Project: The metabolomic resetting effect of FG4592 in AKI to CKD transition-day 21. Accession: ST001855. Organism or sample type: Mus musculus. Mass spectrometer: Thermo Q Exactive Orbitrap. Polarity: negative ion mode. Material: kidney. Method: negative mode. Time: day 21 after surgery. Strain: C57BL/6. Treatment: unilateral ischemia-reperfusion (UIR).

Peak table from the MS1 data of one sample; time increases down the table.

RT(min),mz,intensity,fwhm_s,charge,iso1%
7.65,399.206,3.9e4,5,-,-
7.66,172.039,2.8e5,4,-,-
7.67,149.993,5.5e5,38,-,-
7.67,216.124,3.7e5,4,1,12
7.68,203.001,2.4e5,5,1,8
7.68,215.876,3.1e4,54,-,-
7.69,136.998,1.5e5,70,-,-
7.69,293.016,8.5e4,5,-,-
7.69,256.155,3.6e4,5,-,-
7.69,330.150,3.3e4,3,-,-
7.70,245.139,5.1e4,7,-,-
7.70,288.182,3.6e4,10,-,-
7.71,213.879,7.0e4,111,-,-
7.71,431.193,6.0e4,3,-,-
7.71,448.183,4.8e4,3,-,-
7.71,435.225,3.2e4,4,-,-
7.72,421.164,4.5e4,3,-,-
7.74,125.034,2.2e5,80,-,-
7.75,374.222,3.1e5,3,1,19
7.75,422.207,4.2e4,3,-,-
7.75,242.140,3.4e4,17,-,-
7.75,401.241,3.5e5,3,1,20
7.75,210.915,2.1e5,4,-,-
7.75,384.251,6.2e4,3,-,-
7.75,200.886,3.6e4,4,-,-
7.75,198.889,2.9e4,3,-,-
7.76,186.113,3.0e5,5,1,12
7.76,130.050,2.2e5,12,-,-
7.76,208.917,1.8e5,4,-,-
7.76,245.835,5.7e4,4,-,-
7.76,247.832,5.2e4,4,-,-
7.76,337.123,3.3e4,4,-,-
7.77,134.046,5.1e5,7,-,-
7.77,254.140,3.0e5,4,1,18
7.77,183.004,1.0e5,6,-,-
7.77,212.912,5.9e4,4,-,-
7.77,214.144,5.6e4,11,-,-
7.77,148.039,4.0e4,4,-,-
7.77,214.108,3.4e4,6,-,-
7.77,162.981,3.0e4,37,-,-
7.77,585.222,3.3e4,5,-,-
7.78,190.928,3.9e4,100,-,-
7.78,112.984,6.1e5,20,-,-
7.78,149.993,5.5e5,4,-,-
7.78,137.023,3.2e5,97,-,-
7.78,210.931,5.3e4,111,-,-
7.79,198.113,5.2e4,10,-,-
7.79,286.935,3.7e4,3,-,-
7.80,385.187,8.6e4,5,-,-
7.80,208.934,1.2e5,117,-,-
7.81,149.993,5.8e5,1,-,-
7.81,134.046,5.3e5,4,-,-
7.81,116.034,2.4e5,130,-,-
7.82,223.064,5.5e4,4,-,-
7.83,279.081,3.0e4,3,-,-
7.84,417.120,1.6e5,5,1,23
7.85,116.070,5.9e5,17,-,-
7.85,308.126,5.7e4,5,-,-
7.85,196.061,5.5e4,4,-,-
7.85,390.160,3.0e4,12,-,-
7.86,117.018,2.6e5,3,-,-
7.87,158.977,4.3e5,31,-,-
7.87,341.124,3.4e4,4,-,-
7.87,435.883,3.2e4,2,-,-
7.87,377.957,3.0e4,2,-,-
7.88,371.966,7.4e5,3,1,8
7.88,358.970,6.4e5,3,1,10
7.88,350.939,2.3e5,3,-,-
7.88,375.960,2.1e5,4,-,-
7.88,310.968,8.6e4,3,-,-
7.88,308.971,7.7e4,3,-,-
7.88,394.929,6.8e4,3,-,-
7.88,392.932,5.3e4,3,-,-
7.88,393.890,4.9e4,4,-,-
7.88,391.894,4.5e4,2,-,-
7.88,408.896,4.4e4,2,-,-
7.89,393.133,4.1e4,3,-,-
7.89,187.050,3.5e4,7,-,-
7.90,420.152,4.5e4,3,-,-
7.90,403.161,4.3e4,3,-,-
7.90,304.132,3.7e4,3,-,-
7.91,268.156,7.0e5,5,1,15
7.91,355.110,2.7e5,4,1,17
7.91,187.006,2.4e5,5,1,9
7.91,213.025,1.0e5,60,-,-
7.91,409.093,7.7e4,5,-,-
7.91,436.112,5.2e4,5,-,-
7.91,277.123,4.5e4,5,-,-
7.91,331.151,4.2e4,5,-,-
7.92,116.070,5.4e5,4,-,-
7.92,382.129,2.5e5,4,1,15
7.92,319.134,7.3e4,4,-,-
7.92,168.988,6.2e4,7,-,-
7.92,190.897,5.9e4,6,-,-
7.92,373.116,4.8e4,4,-,-
7.92,254.049,4.1e4,5,-,-
7.92,192.894,3.9e4,6,-,-
7.92,241.073,3.5e4,4,-,-
7.92,365.139,3.2e4,3,-,-
7.95,638.426,3.8e4,7,-,-
